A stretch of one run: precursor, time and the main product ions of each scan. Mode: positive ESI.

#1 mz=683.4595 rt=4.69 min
[454.134,493], [510.194,554],
[511.171,1283], [511.202,847],
[566.267,643], [567.251,597],
[622.313,3120], [623.320,7402],
[647.481,834], [683.465,10000]

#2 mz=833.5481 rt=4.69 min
[184.074,1757], [219.175,1001],
[417.158,983], [592.264,1570],
[648.328,919], [704.389,964],
[770.500,870], [801.586,974],
[815.589,2616], [833.550,10000]

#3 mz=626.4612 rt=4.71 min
[369.349,755], [433.404,10000],
[453.125,474], [457.401,457],
[475.417,486], [499.421,439],
[509.184,461], [573.413,1659],
[609.445,897], [626.460,3191]

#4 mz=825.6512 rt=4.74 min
[184.073,2491], [807.573,10000]

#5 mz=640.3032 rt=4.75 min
[280.118,447], [336.181,543],
[454.127,641], [455.129,782],
[510.189,2002], [511.192,3000],
[566.251,982], [567.254,3186],
[622.314,934], [623.315,10000]

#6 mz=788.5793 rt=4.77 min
[184.073,2249], [770.571,10000],
[788.581,5439]

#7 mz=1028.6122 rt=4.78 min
[565.250,815], [621.311,10000],
[638.338,3616], [1028.615,1138]

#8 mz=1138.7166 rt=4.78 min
[565.248,627], [621.311,10000],
[638.338,5396], [1138.725,1749]

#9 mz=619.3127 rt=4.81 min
[279.117,1384], [337.162,837],
[369.365,2229], [370.360,2791],
[383.323,974], [384.331,3574],
[397.071,1321], [602.335,2034],
[602.435,1627], [619.306,10000]

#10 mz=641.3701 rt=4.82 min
[511.192,997], [512.195,1530],
[567.255,513], [568.257,1404],
[624.320,10000]

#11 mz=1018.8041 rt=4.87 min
[369.351,10000], [501.395,1237],
[518.420,1699], [1018.810,2340]

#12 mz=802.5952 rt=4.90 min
[184.073,2054], [369.352,838],
[784.584,10000], [802.594,7446]

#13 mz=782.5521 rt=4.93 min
[184.073,4251], [367.338,596],
[369.351,2281], [383.332,3447],
[599.499,463], [722.268,430],
[747.527,716], [747.552,686],
[764.558,10000], [765.538,1589]

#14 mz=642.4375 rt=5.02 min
[105.070,1265], [313.273,1294],
[351.253,952], [411.348,672],
[467.371,2001], [507.405,2827],
[589.483,2913], [607.493,1311],
[625.409,10000], [642.437,4717]

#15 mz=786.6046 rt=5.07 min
[184.074,8258], [365.197,1146],
[367.336,4279], [369.352,7271],
[383.206,1283], [383.331,2160],
[715.538,994], [733.529,1305],
[751.550,2418], [768.585,10000]

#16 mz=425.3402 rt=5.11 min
[57.074,243], [149.022,186],
[172.985,109], [239.147,192],
[240.156,236], [257.121,133],
[313.181,1010], [369.242,1119],
[408.344,168], [425.339,10000]

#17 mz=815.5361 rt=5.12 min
[184.073,2865], [185.079,703],
[219.175,7659], [413.272,2722],
[564.363,789], [580.338,1474],
[797.517,625], [797.592,10000],
[798.503,2935], [798.577,782]

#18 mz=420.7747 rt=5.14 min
[149.022,446], [214.957,429],
[256.993,860], [317.178,10000],
[335.187,4553], [367.337,2544],
[385.344,2756], [403.351,881],
[411.773,2042], [420.777,3108]

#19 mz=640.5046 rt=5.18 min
[293.211,2529], [313.273,1785],
[367.250,1708], [369.353,6494],
[511.190,758], [567.263,568],
[605.477,10000], [623.319,3987],
[623.483,1217], [640.513,3572]

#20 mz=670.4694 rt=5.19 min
[119.086,2176], [239.236,1267],
[369.351,5524], [385.291,3104],
[501.359,1716], [519.369,4071],
[535.423,1438], [617.505,2851],
[635.508,1184], [653.452,10000]

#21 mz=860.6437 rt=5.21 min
[184.073,2364], [784.585,10000],
[802.592,9708], [842.570,1905]

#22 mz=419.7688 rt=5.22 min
[86.100,1361], [149.023,4023],
[153.052,2189], [163.017,696],
[181.089,1272], [333.177,10000],
[351.184,5405], [369.188,2329],
[402.344,1459], [419.768,8047]

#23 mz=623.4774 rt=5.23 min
[59.063,563], [369.359,179],
[370.359,413], [494.191,679],
[528.219,244], [550.259,764],
[567.238,211], [605.475,741],
[606.317,2988], [623.470,10000]

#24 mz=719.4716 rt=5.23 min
[184.073,1439], [219.175,8730],
[367.335,446], [370.360,572],
[383.332,1327], [496.277,1639],
[617.179,1204], [666.523,633],
[702.451,8174], [719.478,10000]

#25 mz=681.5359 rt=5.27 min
[59.062,407], [59.068,322],
[369.343,632], [383.335,1405],
[621.311,3235], [621.379,298],
[628.269,300], [664.433,616],
[664.473,1002], [681.541,10000]

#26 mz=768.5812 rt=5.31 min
[365.196,692], [367.335,1680],
[369.351,3918], [383.331,9092],
[589.483,511], [697.512,755],
[715.528,1047], [733.541,3542],
[751.550,4531], [768.576,10000]

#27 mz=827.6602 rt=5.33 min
[184.073,1882], [809.587,10000]

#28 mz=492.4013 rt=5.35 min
[89.062,650], [100.115,775],
[102.129,10000], [251.041,750],
[307.105,2888], [307.255,604],
[363.175,4946], [419.241,3374],
[475.293,7842], [475.337,1126]

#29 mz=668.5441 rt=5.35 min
[159.081,1198], [339.288,2656],
[493.390,4917], [533.420,10000],
[539.260,1433], [595.317,7803],
[615.498,3547], [633.513,3042],
[651.381,5815], [668.547,5513]

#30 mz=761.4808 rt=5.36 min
[163.113,632], [179.107,459],
[184.074,594], [219.174,10000],
[520.208,887], [526.289,441],
[576.262,507], [632.330,3186],
[688.398,2847], [744.461,1790]

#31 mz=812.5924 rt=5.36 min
[184.073,1092], [369.355,219],
[794.582,5205], [812.591,10000]

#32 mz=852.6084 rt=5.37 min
[184.073,1843], [834.602,10000],
[852.611,8896]

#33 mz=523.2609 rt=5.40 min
[107.050,517], [131.049,233],
[131.086,455], [141.068,163],
[145.066,152], [159.020,539],
[159.080,3196], [215.080,843],
[253.122,481], [523.258,10000]

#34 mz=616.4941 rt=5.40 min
[369.351,10000], [557.165,745],
[599.465,588], [616.496,2874]

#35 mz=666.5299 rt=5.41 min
[293.213,3127], [339.289,1736],
[367.245,1467], [369.353,1198],
[593.274,992], [621.328,1138],
[621.350,4124], [631.488,10000],
[649.342,3823], [666.521,3601]

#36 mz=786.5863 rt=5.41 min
[184.073,547], [365.195,347],
[367.333,1566], [369.351,3530],
[370.352,437], [684.269,424],
[733.538,543], [751.549,1113],
[768.589,1316], [786.588,10000]

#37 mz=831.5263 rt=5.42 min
[184.072,859], [219.176,598],
[350.170,387], [568.322,361],
[568.343,569], [786.504,5308],
[813.609,4646], [813.661,651],
[814.590,475], [831.532,10000]

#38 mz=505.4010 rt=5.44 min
[59.063,6006], [74.096,1156],
[117.035,272], [368.344,1289],
[425.379,346], [431.359,1743],
[432.348,698], [470.375,6294],
[505.399,10000]

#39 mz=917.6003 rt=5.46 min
[217.158,430], [219.174,3064],
[468.211,536], [519.203,529],
[524.273,1754], [552.341,461],
[631.321,1610], [687.388,563],
[770.504,1155], [917.596,10000]

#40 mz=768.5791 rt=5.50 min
[347.185,693], [365.195,958],
[367.336,2063], [369.351,8691],
[383.330,4863], [715.542,797],
[733.539,2698], [750.552,565],
[751.549,2559], [768.579,10000]

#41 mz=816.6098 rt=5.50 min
[184.073,1567], [798.598,8457],
[816.601,10000]

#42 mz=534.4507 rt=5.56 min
[88.076,1044], [88.113,10000],
[143.116,458], [369.013,401],
[371.367,402], [397.045,416],
[419.232,712], [534.455,8306]

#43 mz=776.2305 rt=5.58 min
[281.052,1212], [297.085,634],
[341.019,1086], [355.070,3689],
[371.101,3965], [429.089,1934],
[445.120,1858], [503.111,1379],
[741.197,1321], [776.233,10000]

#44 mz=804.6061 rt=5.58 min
[184.073,8635], [219.172,475],
[220.178,463], [369.352,857],
[413.264,939], [414.270,951],
[769.560,711], [786.598,10000],
[787.579,771], [801.973,603]

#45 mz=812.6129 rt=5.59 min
[184.073,1243], [369.348,528],
[383.330,251], [605.464,206],
[754.539,556], [759.567,263],
[777.589,480], [780.587,218],
[794.605,4036], [812.607,10000]

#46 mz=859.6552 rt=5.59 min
[184.074,3176], [369.342,432],
[413.267,8531], [469.315,510],
[469.333,1680], [469.367,1030],
[841.562,2231], [841.640,1044],
[856.811,615], [859.665,10000]

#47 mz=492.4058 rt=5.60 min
[102.128,10000], [251.045,1838],
[307.110,1428], [363.171,5225],
[419.231,4150], [429.402,412],
[432.371,551], [475.301,5513],
[492.399,5088]

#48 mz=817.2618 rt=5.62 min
[179.106,1451], [184.074,2516],
[219.174,3977], [632.333,1632],
[730.537,2127], [798.602,1618],
[799.602,10000], [800.526,1185],
[800.552,1239], [817.264,6840]

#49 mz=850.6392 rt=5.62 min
[184.073,2195], [791.515,705],
[832.585,10000]

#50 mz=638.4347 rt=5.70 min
[88.112,1470], [279.112,444],
[335.180,427], [453.123,564],
[509.185,2478], [565.246,1716],
[621.310,10000], [638.431,6558]

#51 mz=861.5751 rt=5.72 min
[219.174,5698], [519.199,1816],
[524.274,3538], [575.262,1740],
[631.325,4463], [687.385,1616],
[743.454,1908], [770.506,1705],
[844.546,1851], [861.579,10000]

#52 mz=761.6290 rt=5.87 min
[184.073,2321], [703.573,10000],
[761.618,2169]

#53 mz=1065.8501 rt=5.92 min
[184.073,1229], [666.486,1096],
[675.466,964], [703.574,9043],
[704.575,751], [725.559,6514],
[726.558,551], [1065.845,10000]

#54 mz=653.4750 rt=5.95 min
[261.221,571], [285.134,1171],
[335.259,739], [336.261,816],
[339.290,1237], [340.294,1064],
[369.351,6064], [600.504,3120],
[618.517,10000], [653.480,4937]

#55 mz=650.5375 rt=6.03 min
[277.216,525], [313.274,532],
[339.287,943], [351.253,483],
[615.495,10000], [633.508,2269]

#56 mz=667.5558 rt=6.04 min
[299.106,7831], [369.355,10000],
[370.354,7524], [383.328,4835],
[607.461,6087], [607.820,4057],
[632.492,4657], [650.467,4199],
[657.538,4223], [665.340,3186]

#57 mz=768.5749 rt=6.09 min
[135.118,322], [184.074,803],
[365.197,487], [367.336,540],
[369.353,6621], [383.205,609],
[383.331,1290], [733.541,655],
[751.547,886], [768.570,10000]

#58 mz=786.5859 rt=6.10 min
[184.073,608], [365.197,305],
[367.335,1140], [369.352,3501],
[383.207,303], [726.561,186],
[733.534,456], [751.552,701],
[769.557,370], [786.590,10000]

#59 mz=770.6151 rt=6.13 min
[184.073,10000], [349.200,549],
[367.336,3276], [369.352,5428],
[370.355,753], [371.361,617],
[573.489,502], [717.543,504],
[735.558,1254], [753.560,833]

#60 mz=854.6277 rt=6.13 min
[184.074,1208], [467.378,1528],
[521.347,2494], [605.476,1880],
[741.570,441], [759.574,1896],
[777.587,656], [819.637,1494],
[836.613,5308], [854.636,10000]

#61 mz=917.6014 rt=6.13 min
[217.159,351], [219.174,2334],
[362.171,493], [363.178,360],
[525.284,449], [564.344,1056],
[581.345,456], [743.450,1388],
[799.511,5723], [917.601,10000]

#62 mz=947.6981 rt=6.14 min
[606.460,589], [656.453,490],
[754.553,526], [863.677,422],
[894.659,1532], [894.704,1288],
[912.649,1879], [912.723,578],
[929.683,875], [947.697,10000]

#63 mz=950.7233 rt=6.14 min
[589.481,328], [605.471,1088],
[659.450,476], [797.589,339],
[815.611,421], [879.662,464],
[890.559,503], [897.683,1678],
[915.691,1316], [950.720,10000]

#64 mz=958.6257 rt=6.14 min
[59.063,230], [545.381,165],
[573.486,295], [887.675,665],
[898.548,148], [905.686,1543],
[923.692,970], [940.702,215],
[941.660,200], [958.623,10000]

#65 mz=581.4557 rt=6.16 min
[277.182,457], [369.350,506],
[463.417,1403], [519.478,6753],
[547.468,3340], [564.499,10000]

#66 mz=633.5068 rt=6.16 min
[277.216,466], [339.291,1487],
[351.242,405], [351.258,1036],
[370.356,1266], [615.498,7363],
[616.178,1116], [633.510,10000]

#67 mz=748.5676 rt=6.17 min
[184.076,444], [369.352,430],
[383.336,1172], [451.307,1332],
[589.496,392], [599.509,1556],
[615.505,520], [713.511,475],
[731.542,1747], [748.574,10000]

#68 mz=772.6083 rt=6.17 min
[184.073,1472], [333.207,1296],
[351.216,1168], [367.333,518],
[369.353,10000], [370.356,505],
[701.543,736], [719.561,2681],
[737.569,1663], [755.574,483]

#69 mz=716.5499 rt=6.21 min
[184.073,2512], [356.977,124],
[369.347,285], [383.329,367],
[384.332,200], [401.340,158],
[681.498,103], [699.523,696],
[714.263,158], [716.557,10000]

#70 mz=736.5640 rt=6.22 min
[367.334,1061], [369.351,2083],
[383.331,3062], [384.335,1526],
[534.528,428], [683.540,1405],
[701.541,550], [707.025,483],
[719.557,1285], [736.568,10000]

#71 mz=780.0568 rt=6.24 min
[184.074,4871], [185.077,562],
[597.488,453], [721.478,533],
[758.569,7363], [759.573,10000],
[760.575,4351]

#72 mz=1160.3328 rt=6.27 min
[184.073,610], [721.480,509],
[758.569,6450], [759.571,1639],
[780.548,7490], [781.557,1410],
[782.567,3015], [783.574,684],
[804.550,3906], [1160.336,10000]

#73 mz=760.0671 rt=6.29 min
[125.000,587], [184.074,10000],
[185.077,2593], [757.135,400]

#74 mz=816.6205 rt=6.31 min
[184.074,1279], [758.570,10000],
[816.623,2181]

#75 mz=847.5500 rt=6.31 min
[184.074,1158], [219.174,1921],
[564.342,1002], [742.450,588],
[743.451,1047], [758.567,1130],
[759.571,2869], [760.575,10000],
[799.512,4211], [847.562,5854]

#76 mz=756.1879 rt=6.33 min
[184.075,9559], [353.233,971],
[367.338,7221], [368.346,1790],
[369.352,10000], [370.356,4281],
[385.341,1338], [685.546,2142],
[703.564,2722], [720.561,963]

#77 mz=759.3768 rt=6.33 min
[125.000,703], [184.074,10000],
[185.076,4020], [757.134,1682]

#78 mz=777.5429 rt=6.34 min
[184.072,211], [478.328,984],
[502.331,1099], [575.500,486],
[649.424,408], [737.435,170],
[758.571,302], [759.573,325],
[760.579,289], [777.542,10000]

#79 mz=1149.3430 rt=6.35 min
[184.074,744], [758.568,10000],
[759.571,3403], [760.579,593],
[780.551,1456], [781.552,1237],
[782.570,3191], [1149.344,3137]

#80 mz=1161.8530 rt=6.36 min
[758.570,7251], [759.575,2400],
[780.551,3081], [781.557,2061],
[782.565,2649], [784.584,2418],
[806.569,1873], [807.568,1277],
[808.586,1929], [1161.845,10000]

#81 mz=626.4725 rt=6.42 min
[135.118,412], [313.274,1941],
[353.267,909], [369.352,10000],
[371.361,494], [591.495,7471],
[609.509,1732], [626.482,3267]

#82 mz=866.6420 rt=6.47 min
[184.073,1234], [806.557,575],
[808.584,8647], [848.642,1309],
[866.649,10000]

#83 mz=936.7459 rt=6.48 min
[589.481,1890], [627.459,1028],
[759.578,635], [761.588,541],
[783.609,479], [801.621,820],
[865.691,851], [883.695,2942],
[901.703,895], [936.747,10000]

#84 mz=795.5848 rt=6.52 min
[579.535,10000], [778.559,1733],
[795.596,4829]

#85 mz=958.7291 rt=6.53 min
[293.210,264], [589.488,317],
[613.485,342], [629.477,763],
[643.455,415], [887.675,316],
[905.688,1370], [923.697,1694],
[941.712,362], [958.727,10000]

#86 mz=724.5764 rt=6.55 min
[313.275,562], [337.274,682],
[427.304,2954], [451.306,2267],
[575.503,6392], [591.499,403],
[689.535,359], [707.443,443],
[707.534,553], [724.570,10000]

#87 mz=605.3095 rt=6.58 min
[117.011,652], [369.351,1544],
[370.355,230], [575.303,4629],
[605.315,10000]

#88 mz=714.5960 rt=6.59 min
[367.336,10000], [369.351,700],
[383.331,711], [384.333,1144],
[385.343,1422], [661.551,423],
[679.557,1868], [714.587,4165]

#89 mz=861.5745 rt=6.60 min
[184.075,3491], [219.175,8208],
[362.167,998], [524.278,1130],
[564.343,2428], [632.331,1270],
[743.456,2841], [774.597,2322],
[798.514,1560], [799.509,10000]

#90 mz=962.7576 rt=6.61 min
[615.497,1497], [627.462,674],
[785.589,556], [787.609,534],
[809.634,657], [827.640,817],
[891.706,981], [909.717,2607],
[927.727,791], [962.761,10000]

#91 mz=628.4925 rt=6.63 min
[369.352,10000], [593.455,1048],
[628.492,3818]

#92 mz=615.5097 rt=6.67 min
[59.062,1808], [211.131,670],
[257.227,185], [369.344,775],
[369.367,553], [370.355,2003],
[564.339,616], [580.475,416],
[598.490,282], [615.505,10000]

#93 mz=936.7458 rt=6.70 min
[467.373,635], [507.404,623],
[545.383,767], [589.479,1488],
[645.466,642], [783.612,775],
[801.620,809], [883.699,1794],
[901.699,1021], [936.746,10000]

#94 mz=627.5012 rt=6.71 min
[59.063,744], [259.095,1195],
[313.274,557], [369.355,3156],
[370.356,4979], [592.499,5367],
[609.494,444], [610.490,500],
[610.515,1223], [627.500,10000]

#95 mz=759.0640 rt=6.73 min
[184.073,10000], [185.076,721],
[369.351,494], [370.355,794],
[371.360,535]

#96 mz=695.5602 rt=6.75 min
[383.332,10000], [384.337,416],
[580.539,2554], [677.551,1581],
[695.557,1526]

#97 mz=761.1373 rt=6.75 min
[125.000,572], [184.073,10000],
[185.076,1337]

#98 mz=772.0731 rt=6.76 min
[184.073,6758], [369.351,3059],
[370.353,2705], [504.343,1100],
[599.495,867], [600.505,712],
[723.490,1034], [760.584,10000],
[761.586,8794], [772.071,3875]

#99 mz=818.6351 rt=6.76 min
[184.073,1285], [760.585,10000],
[818.633,2637]

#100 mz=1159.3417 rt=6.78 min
[184.073,295], [504.341,118],
[760.584,2205], [761.586,2585],
[762.589,1735], [763.589,667],
[779.551,279], [782.561,127],
[798.534,172], [1159.344,10000]

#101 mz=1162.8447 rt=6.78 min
[760.583,3384], [761.584,2162],
[770.605,974], [772.592,1008],
[782.572,5259], [783.576,2639],
[793.068,931], [810.591,1553],
[834.613,1240], [1162.858,10000]

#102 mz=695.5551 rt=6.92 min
[383.332,10000], [384.336,832],
[385.337,564], [580.537,3074],
[695.557,2620]

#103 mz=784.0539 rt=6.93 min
[184.073,10000], [185.078,767],
[369.351,1576], [370.369,577],
[383.367,558], [748.604,615],
[760.583,744], [761.613,1159],
[762.585,1201], [763.594,1036]

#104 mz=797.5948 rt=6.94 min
[184.072,2375], [608.568,1877],
[625.517,947], [749.505,1394],
[786.598,10000], [787.605,1196],
[788.607,1366], [789.606,1473],
[790.611,762], [797.595,6265]

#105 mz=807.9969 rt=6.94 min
[184.074,4546], [185.077,449],
[786.601,9272], [787.603,10000],
[788.604,2527]

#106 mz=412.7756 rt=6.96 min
[86.097,424], [125.000,424],
[162.952,635], [319.195,10000],
[320.197,678], [323.241,840],
[337.203,2156], [412.780,3748]

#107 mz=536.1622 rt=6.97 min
[147.066,871], [149.046,521],
[281.051,7261], [299.063,1842],
[326.966,1306], [341.015,886],
[415.037,2517], [503.108,3208],
[519.138,2891], [536.167,10000]

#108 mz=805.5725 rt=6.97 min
[184.072,148], [502.329,1008],
[506.362,854], [603.537,382],
[663.440,445], [765.472,168],
[786.597,263], [787.603,173],
[788.607,241], [805.575,10000]

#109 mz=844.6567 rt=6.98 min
[184.074,1031], [786.600,10000],
[844.652,2052]

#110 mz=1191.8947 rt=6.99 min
[184.073,862], [775.609,423],
[786.595,10000], [787.602,5234],
[788.610,991], [808.585,863],
[809.579,652], [810.597,4685],
[811.602,2573], [1191.885,3149]

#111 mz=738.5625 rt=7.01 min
[367.336,5605], [369.352,10000],
[370.355,1617], [383.331,945],
[384.334,897], [385.342,841],
[685.553,2717], [703.562,2152],
[720.562,696], [721.567,1063]

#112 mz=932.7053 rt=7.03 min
[293.212,912], [605.477,2788],
[641.443,310], [659.451,1959],
[861.676,129], [872.586,130],
[879.692,504], [897.681,2590],
[915.693,822], [932.719,10000]

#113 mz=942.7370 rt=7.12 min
[264.270,778], [534.523,7993],
[552.534,4180], [613.483,1517],
[627.463,941], [629.476,503],
[825.616,576], [889.691,2013],
[907.696,3818], [942.724,10000]

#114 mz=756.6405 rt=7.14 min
[317.210,445], [335.222,667],
[353.232,414], [369.352,10000],
[370.355,3135], [371.358,2010],
[685.556,468], [703.566,1561],
[721.573,1476], [739.578,643]

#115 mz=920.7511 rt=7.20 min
[611.470,1520], [629.474,895],
[753.603,1539], [767.616,2825],
[785.626,1675], [849.699,2668],
[860.569,2373], [867.706,9443],
[885.710,3982], [920.751,10000]

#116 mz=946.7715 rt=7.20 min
[599.502,543], [611.468,1032],
[629.480,685], [779.614,1542],
[793.635,2316], [811.647,1613],
[875.708,1996], [893.721,10000],
[911.726,3083], [946.767,8633]

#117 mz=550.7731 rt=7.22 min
[221.084,585], [264.268,3198],
[307.259,2069], [533.420,10000],
[533.538,3636], [534.517,5459]

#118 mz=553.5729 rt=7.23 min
[252.268,559], [253.272,555],
[264.269,5293], [265.273,5630],
[282.279,859], [283.283,927],
[505.517,490], [517.517,1614],
[535.528,10000]

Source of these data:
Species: Rattus norvegicus
Feeding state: Fast
Material: plasma
Method: reversed phase LC-QTOF
Time: 52 weeks of diet
Genotype: low capacity runner
Treatment: caloric restriction 40%
Project: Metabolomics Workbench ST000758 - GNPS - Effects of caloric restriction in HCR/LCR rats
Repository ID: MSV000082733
